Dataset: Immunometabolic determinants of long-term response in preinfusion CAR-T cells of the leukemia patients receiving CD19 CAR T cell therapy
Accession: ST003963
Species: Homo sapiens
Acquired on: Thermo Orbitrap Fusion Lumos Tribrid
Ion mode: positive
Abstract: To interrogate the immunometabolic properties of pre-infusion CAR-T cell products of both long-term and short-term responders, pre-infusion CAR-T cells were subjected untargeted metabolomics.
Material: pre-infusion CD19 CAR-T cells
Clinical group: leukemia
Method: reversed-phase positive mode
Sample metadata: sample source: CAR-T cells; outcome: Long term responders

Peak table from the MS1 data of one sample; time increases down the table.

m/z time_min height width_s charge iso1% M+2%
385.3467 8.04 2.2e5 3 - - -
409.1754 8.07 1.3e6 3 1 19 -
458.2540 8.07 1.2e6 3 1 27 -
517.2909 8.07 1.1e6 4 1 25 -
446.2538 8.07 1.0e6 3 1 32 -
501.2961 8.07 9.2e5 4 1 28 -
331.1307 8.07 7.5e5 2 1 14 -
846.4421 8.07 7.1e5 2 1 53 -
503.3117 8.07 6.8e5 3 1 32 -
499.2806 8.07 6.5e5 3 1 24 -
297.2426 8.07 6.1e5 5 1 22 -
295.1178 8.07 5.2e5 4 - - -
118.0651 8.07 5.0e5 7 - - -
476.2643 8.07 4.3e5 4 1 31 -
404.2197 8.07 3.9e5 2 - - -
851.3966 8.07 3.6e5 2 1 57 -
545.2861 8.07 3.1e5 4 - - -
502.2802 8.07 3.0e5 2 - - -
337.2354 8.07 2.9e5 7 - - -
542.3225 8.07 2.9e5 2 - - -
279.2319 8.07 2.8e5 4 - - -
570.2809 8.07 2.8e5 4 - - -
378.2124 8.07 2.7e5 3 - - -
483.2492 8.07 2.6e5 2 - - -
474.2852 8.07 2.2e5 2 1 49 -
445.2459 8.07 2.0e5 4 - - -
542.2867 8.07 1.8e5 5 - - -
503.2798 8.07 1.8e5 2 - - -
413.1960 8.07 1.8e5 4 - - -
515.3116 8.07 1.7e5 2 - - -
135.0803 8.08 1.2e6 4 - - -
139.9878 8.08 8.7e5 4 - - -
397.2010 8.08 5.2e5 4 1 27 -
330.3368 8.08 4.2e5 2 - - -
540.3070 8.08 3.9e5 4 1 33 -
107.0855 8.08 3.2e5 4 - - -
472.2696 8.08 2.4e5 4 - - -
515.2755 8.08 2.3e5 3 - - -
722.4324 8.08 2.2e5 6 - - -
113.9636 8.09 1.5e6 7 - - -
111.0916 8.09 1.2e6 8 - - -
124.0523 8.09 1.1e6 8 - - -
178.2833 8.09 6.9e5 5 - - -
126.1025 8.10 1.1e6 5 - - -
285.1881 8.10 2.0e5 29 - - -
295.1905 8.13 1.9e5 5 - - -
116.0525 8.13 8.1e5 6 - - -
250.1188 8.13 2.3e5 3 - - -
235.1329 8.13 2.2e5 3 - - -
325.1809 8.13 1.7e5 12 - - -
313.2376 8.14 1.7e5 7 - - -
269.1650 8.15 2.2e5 2 - - -
113.9635 8.18 1.1e6 3 - - -
126.1025 8.18 7.8e5 3 - - -
378.2124 8.19 2.0e5 4 - - -
118.0862 8.20 1.2e6 10 - - -
111.0916 8.20 8.2e5 4 - - -
355.0701 8.21 6.0e5 4 1 28 -
124.0523 8.23 1.0e6 7 - - -
172.1695 8.23 2.0e5 3 - - -
642.6663 8.23 1.8e5 10 - - -
332.3314 8.24 3.5e5 3 - - -
684.2033 8.24 1.7e5 101 - - -
113.9635 8.25 1.2e6 5 - - -
400.3424 8.27 1.6e6 3 1 29 -
611.1573 8.27 1.3e6 3 1 23 -
628.1843 8.27 1.2e6 3 1 26 -
453.1678 8.27 5.7e5 6 - - -
227.2007 8.27 5.3e5 3 - - -
633.1395 8.27 2.5e5 3 - - -
191.1795 8.27 2.0e5 6 - - -
251.1278 8.27 4.8e5 3 - - -
178.2860 8.27 3.3e5 6 - - -
195.1016 8.27 2.3e5 7 - - -
432.2385 8.29 1.3e6 4 1 24 -
119.0855 8.29 1.2e6 6 1 8 -
281.1384 8.29 4.4e5 6 - - -
488.3009 8.29 2.2e5 3 1 38 -
124.0873 8.30 1.3e6 5 - - -
116.0525 8.30 1.1e6 10 - - -
111.0915 8.30 9.8e5 5 - - -
295.2270 8.30 8.9e5 5 1 22 -
460.2697 8.30 8.9e5 6 1 31 -
335.2197 8.30 3.9e5 8 1 24 -
502.2936 8.30 3.2e5 2 - - -
776.5790 8.30 3.1e5 4 - - -
473.2650 8.30 3.1e5 4 1 38 -
774.5637 8.30 2.7e5 4 1 66 -
851.3977 8.30 2.5e5 7 1 65 -
508.3847 8.30 1.8e5 5 - - -
454.1711 8.30 1.8e5 5 - - -
397.2013 8.30 1.7e5 6 - - -
736.4482 8.31 3.7e5 3 - - -
288.2534 8.31 2.6e5 3 - - -
741.4036 8.31 2.3e5 3 - - -
420.3322 8.31 2.1e5 6 - - -
464.3583 8.31 2.0e5 6 - - -
149.0598 8.31 1.8e5 3 - - -
337.1049 8.31 1.7e5 2 - - -
178.2833 8.32 5.9e5 3 - - -
378.2124 8.32 5.5e5 3 1 23 -
123.0553 8.33 9.9e5 48 - - -
111.0201 8.34 1.4e6 19 - - -
118.0862 8.34 1.2e6 8 - - -
426.3582 8.34 5.2e5 3 - - -
195.9935 8.35 3.9e5 11 - - -
115.9640 8.36 3.5e5 57 - - -
629.5506 8.37 4.0e5 22 - - -
353.2508 8.37 2.5e5 26 - - -
298.3470 8.37 2.2e5 3 - - -
355.2665 8.37 2.0e5 21 - - -
500.4318 8.37 1.8e5 17 - - -
802.6624 8.38 2.6e5 12 - - -
392.2546 8.39 9.7e5 3 1 28 -
342.3368 8.39 3.8e5 2 - - -
193.1223 8.39 1.8e5 68 - - -
308.1970 8.39 1.7e5 3 - - -
111.0201 8.40 1.4e6 26 - - -
326.3783 8.40 2.9e5 3 - - -
156.9906 8.40 2.0e5 39 - - -
172.9563 8.40 1.7e5 11 - - -
140.9956 8.40 1.6e5 73 - - -
186.9811 8.42 3.0e5 62 - - -
358.3682 8.43 3.4e5 2 - - -
367.2458 8.43 2.7e5 4 - - -
327.2532 8.43 2.4e5 5 - - -
430.3894 8.44 1.3e6 5 1 25 -
494.8121 8.44 1.3e6 2 - - -
492.8169 8.44 2.7e5 4 - - -
303.8840 8.44 2.0e5 5 - - -
139.9878 8.45 1.7e6 12 - - -
141.9586 8.45 9.4e5 20 - - -
182.9853 8.45 8.7e5 27 - - -
141.9833 8.45 6.5e5 53 - - -
368.3525 8.45 6.4e5 3 1 33 -
112.0178 8.45 6.3e5 55 - - -
223.9885 8.45 5.7e5 26 - - -
138.9952 8.45 1.9e5 10 - - -
126.9719 8.46 2.0e5 10 - - -
159.9691 8.46 1.7e5 13 - - -
438.1971 8.47 6.6e5 4 - - -
460.2697 8.47 3.8e5 3 - - -
432.2382 8.47 3.2e5 4 - - -
453.1678 8.47 2.8e5 3 - - -
297.2427 8.47 2.1e5 6 - - -
281.1383 8.47 1.7e5 3 - - -
215.9774 8.48 1.7e5 39 - - -
200.2009 8.50 7.8e5 3 - - -
178.2838 8.50 5.0e5 5 - - -
614.6435 8.50 4.1e5 39 - - -
223.0638 8.50 4.0e5 5 - - -
422.7713 8.50 2.5e5 6 2 74 -
297.0826 8.50 2.5e5 5 - - -
477.1803 8.50 2.4e5 2 - - -
603.5352 8.50 2.0e5 4 1 38 -
111.5217 8.50 1.8e5 18 - - -
522.3557 8.50 1.7e5 5 1 37 -
111.0916 8.51 8.9e5 6 - - -
126.1025 8.51 7.8e5 6 - - -
293.1749 8.51 3.1e5 3 - - -
830.6844 8.51 1.9e5 43 - - -
139.9878 8.53 1.6e6 7 - - -
165.9828 8.53 7.8e5 2 - - -
526.2932 8.53 5.3e5 3 1 31 -
618.3490 8.54 2.9e5 3 1 41 -
219.1955 8.54 1.7e5 3 - - -
360.3626 8.55 2.3e5 2 - - -
313.1203 8.56 1.6e5 2 - - -
369.1828 8.57 7.5e5 3 1 22 -
178.2844 8.57 4.5e5 3 - - -
524.3714 8.58 1.5e6 14 - - -
325.2012 8.58 4.5e5 3 - - -
602.4482 8.58 3.3e5 2 - - -
646.4743 8.58 1.7e5 3 - - -
502.2932 8.59 1.6e6 3 1 28 -
118.0862 8.59 1.3e6 19 - - -
111.0916 8.59 1.1e6 7 - - -
361.2739 8.59 3.3e5 3 - - -
435.7791 8.59 2.8e5 6 2 57 -
558.4214 8.59 2.7e5 2 - - -
750.4644 8.59 1.9e5 3 1 41 -
428.3737 8.60 4.8e5 3 1 21 -
514.3952 8.60 1.8e5 4 - - -
124.0523 8.63 7.9e5 5 - - -
470.3691 8.63 2.5e5 3 - - -
327.0783 8.65 9.7e5 3 1 21 -
178.2828 8.65 3.2e5 4 - - -
426.3429 8.65 2.6e5 3 - - -
429.2485 8.66 6.6e5 3 1 16 -
525.3748 8.66 4.0e5 14 1 28 -
382.3165 8.66 1.8e5 3 - - -
446.2752 8.67 4.8e5 3 - - -
110.0712 8.68 9.2e5 5 - - -
512.4680 8.68 7.6e5 4 - - -
486.4524 8.68 6.5e5 5 1 34 -
776.5786 8.68 4.1e5 2 - - -
625.4323 8.68 3.5e5 3 2 77 -
647.4456 8.68 2.5e5 3 - - -
302.2512 8.68 2.3e5 3 - - -
266.2300 8.68 2.2e5 11 - - -
447.3484 8.68 2.0e5 2 - - -
792.5900 8.68 1.6e5 12 - - -
131.1178 8.69 7.0e5 18 - - -
528.3088 8.70 8.0e5 3 1 30 -
502.2933 8.70 4.2e5 3 - - -
603.4193 8.70 3.2e5 4 2 62 -
244.1984 8.70 1.7e5 29 - - -
297.2426 8.71 8.8e5 3 1 26 -
124.0523 8.71 7.9e5 5 - - -
279.2319 8.71 6.2e5 3 1 20 -
612.1828 8.71 1.8e5 18 - - -
387.2899 8.71 1.7e5 3 - - -
559.3927 8.72 4.3e5 3 2 85 -
581.4060 8.72 3.9e5 3 2 55 -
123.0804 8.72 3.8e5 37 - - -
311.2219 8.72 3.3e5 3 - - -
605.5506 8.72 1.7e5 14 1 45 -
544.3402 8.73 6.7e5 4 1 34 -
577.5192 8.73 2.2e5 16 - - -
493.3346 8.73 2.0e5 21 - - -
537.3799 8.75 5.4e5 3 2 43 -
139.9878 8.76 1.2e6 5 - - -
178.2858 8.76 5.1e5 6 - - -
515.3666 8.76 4.9e5 3 2 68 -
200.2009 8.76 3.5e5 5 - - -
282.2792 8.76 3.5e5 5 - - -
241.2129 8.76 2.1e5 16 - - -
243.2034 8.76 2.1e5 21 - - -
399.1935 8.77 2.5e5 3 - - -
364.3663 8.77 2.1e5 3 - - -
493.3538 8.79 5.4e5 4 2 48 -
123.0803 8.79 3.1e5 4 - - -
924.6463 8.79 2.1e5 2 - - -
271.2268 8.79 1.9e5 8 - - -
118.0862 8.80 1.1e6 5 - - -
267.1721 8.80 6.1e5 3 - - -
471.3404 8.80 5.3e5 2 2 51 -
554.2880 8.80 2.9e5 3 - - -
126.1025 8.81 1.3e6 14 - - -
128.1181 8.81 1.0e6 7 - - -
122.0712 8.81 5.6e5 7 - - -
449.3274 8.81 4.1e5 3 2 57 -
880.6201 8.81 1.8e5 3 - - -
140.0817 8.82 1.6e6 5 - - -
113.0708 8.82 1.1e6 3 - - -
235.1694 8.82 7.4e5 3 1 18 -
525.1804 8.82 2.4e5 3 - - -
137.0821 8.82 2.0e5 3 - - -
167.0928 8.82 1.6e5 3 - - -
178.2830 8.83 7.0e5 4 - - -
632.3643 8.83 6.3e5 3 1 31 -
427.3142 8.83 2.2e5 3 2 46 -
367.2459 8.83 1.8e5 3 - - -
204.1382 8.83 1.2e6 3 - - -
484.4368 8.84 4.8e5 7 - - -
792.5681 8.84 4.0e5 3 - - -
774.5636 8.84 2.7e5 4 1 35 -
123.0803 8.84 2.5e5 4 - - -
483.4052 8.84 1.8e5 6 - - -
111.0201 8.85 1.4e6 10 - - -
530.2882 8.88 5.1e5 3 1 29 -
123.0800 8.89 2.5e5 3 - - -
113.0708 8.91 1.5e6 5 - - -
118.0862 8.91 1.2e6 5 - - -
704.5202 8.91 6.2e5 6 1 39 -
660.4898 8.91 4.5e5 3 1 36 -
848.6307 8.91 3.5e5 4 1 50 -
520.3401 8.91 2.4e5 5 1 39 -
298.2743 8.92 4.1e5 5 1 20 -
123.0802 8.92 3.5e5 4 - - -
528.3087 8.92 1.8e5 2 - - -
163.0752 8.93 2.0e5 7 - - -
394.3292 8.94 2.1e5 3 - - -
354.3369 8.94 1.7e5 3 - - -
110.0712 8.95 1.3e6 11 - - -
616.4634 8.95 3.7e5 5 - - -
214.2165 8.95 2.1e5 4 - - -
572.4372 8.96 3.3e5 5 - - -
429.0890 8.96 2.5e5 5 - - -
118.0862 8.97 1.4e6 5 - - -
112.0868 8.97 7.7e5 10 - - -
259.2088 8.97 1.9e5 63 - - -
139.9878 8.98 1.5e6 13 1 6 -
124.0523 8.98 7.3e5 6 - - -
131.1178 8.98 6.4e5 8 - - -
100.5099 8.98 4.4e5 77 - - -
207.0175 8.98 1.8e5 17 - - -
528.4110 8.99 5.8e5 4 1 27 -
556.3037 8.99 2.1e5 3 - - -
484.3848 9.00 4.5e5 4 - - -
262.1438 9.00 4.3e5 2 - - -
178.2822 9.00 3.7e5 4 - - -
277.1799 9.00 3.3e5 4 - - -
421.2329 9.02 5.4e5 3 - - -
118.0862 9.02 1.4e6 7 1 9 -
472.3400 9.02 1.4e6 3 1 30 -
299.1621 9.02 9.4e5 3 - - -
440.3584 9.02 6.8e5 2 - - -
395.2770 9.03 1.6e6 3 1 25 -
184.9856 9.03 8.0e5 57 - - -
396.3323 9.03 5.2e5 3 - - -
373.2949 9.03 3.4e5 3 - - -
352.3060 9.03 3.3e5 3 - - -
243.2051 9.03 2.1e5 8 - - -
390.3216 9.03 2.0e5 4 - - -
282.2793 9.03 2.0e5 3 - - -
488.3585 9.03 1.8e5 3 - - -
125.0901 9.04 1.4e6 2 - - -
124.0523 9.04 7.8e5 15 - - -
121.0634 9.04 4.3e5 3 - - -
135.0790 9.04 2.9e5 3 - - -
200.0932 9.04 1.8e5 6 - - -
128.1181 9.05 1.2e6 11 1 6 -
113.1072 9.05 6.0e5 18 - - -
138.1025 9.05 5.8e5 11 - - -
335.2792 9.05 3.3e5 3 - - -
308.2797 9.05 1.8e5 3 - - -
110.0712 9.06 1.6e6 8 - - -
126.1025 9.06 1.5e6 14 - - -
112.0868 9.06 9.9e5 11 - - -
115.0865 9.06 5.1e5 99 - - -
291.2532 9.06 3.0e5 3 - - -
111.0201 9.07 1.4e6 4 - - -
113.9636 9.07 7.7e5 13 - - -
139.9878 9.08 1.4e6 7 - - -
186.9564 9.08 3.8e5 2 - - -
454.2932 9.08 3.4e5 4 - - -
213.1669 9.08 2.9e5 23 - - -
226.0975 9.08 2.0e5 3 - - -
258.2428 9.08 1.8e5 6 - - -
725.5587 9.08 1.8e5 34 - - -
572.3350 9.08 1.8e5 4 - - -
200.2009 9.08 1.7e5 5 - - -
269.2112 9.08 1.7e5 3 - - -
494.8120 9.09 2.3e5 17 - - -
110.0712 9.10 1.3e6 6 - - -
646.3804 9.10 2.9e5 3 - - -
269.2484 9.11 1.4e6 13 1 16 -
530.3247 9.11 4.4e5 3 1 36 -
906.6723 9.11 3.9e5 5 1 38 -
383.2977 9.11 2.5e5 23 - - -
372.3474 9.11 2.2e5 2 - - -
480.3086 9.11 2.2e5 4 - - -
797.5874 9.11 2.1e5 6 - - -
354.3367 9.11 1.9e5 2 - - -
357.2820 9.12 2.4e5 19 - - -
692.5589 9.13 2.0e5 27 - - -
111.0201 9.14 1.6e6 3 - - -
139.9878 9.14 1.1e6 4 - - -
149.0234 9.14 8.3e5 5 - - -
279.1591 9.14 6.2e5 5 - - -
297.0827 9.14 5.5e5 3 - - -
223.0638 9.14 5.3e5 5 - - -
389.1121 9.14 3.0e5 2 - - -
248.0589 9.14 2.9e5 5 - - -
214.2165 9.14 1.7e5 8 - - -
118.0862 9.15 9.5e5 2 - - -
111.0915 9.16 1.5e6 2 - - -
178.2853 9.16 1.2e6 4 - - -
118.0862 9.18 9.0e5 7 - - -
178.2833 9.18 6.6e5 4 - - -
368.4251 9.19 4.1e5 3 1 29 -
355.2845 9.20 1.2e6 3 1 25 -
395.2770 9.20 1.2e6 3 1 26 -
323.2767 9.20 1.9e5 24 - - -
486.4523 9.21 2.6e5 13 - - -
133.0634 9.21 1.9e5 78 - - -
113.0708 9.24 1.6e6 4 - - -
139.9878 9.24 1.2e6 9 - - -
719.5783 9.24 4.3e5 17 - - -
339.2715 9.25 1.0e6 30 - - -
178.2852 9.25 7.4e5 5 - - -
480.3087 9.25 3.9e5 4 - - -
341.2872 9.25 3.2e5 19 - - -
832.5844 9.27 1.5e6 23 1 45 -
756.5535 9.27 1.4e6 28 1 52 -
718.5750 9.27 1.2e6 16 - - -
405.3195 9.27 1.1e6 3 1 25 -
730.5387 9.27 1.1e6 23 1 38 -
774.6008 9.27 1.0e6 24 1 51 -
720.5899 9.27 1.0e6 17 - - -
732.5534 9.27 9.0e5 23 1 51 -
724.5282 9.27 8.7e5 15 1 44 -
811.6691 9.27 7.5e5 23 1 60 -
830.7488 9.27 7.3e5 23 1 12 -
759.6375 9.27 6.7e5 22 - - -
772.6219 9.27 6.6e5 8 1 35 26
546.4886 9.27 6.3e5 3 1 43 -
496.3401 9.27 6.3e5 8 1 29 -
785.6538 9.27 6.2e5 23 1 37 -
801.6837 9.27 6.0e5 10 1 48 -
830.5679 9.27 6.0e5 40 - - -
787.6687 9.27 6.0e5 17 1 29 -
799.6692 9.27 5.5e5 17 - - -
750.5436 9.27 5.4e5 14 - - -
675.5439 9.27 5.1e5 10 1 34 -
768.5896 9.27 5.1e5 17 1 58 -
184.0734 9.27 4.7e5 23 - - -
746.5692 9.27 4.7e5 29 1 58 -
718.5362 9.27 4.4e5 4 1 38 -
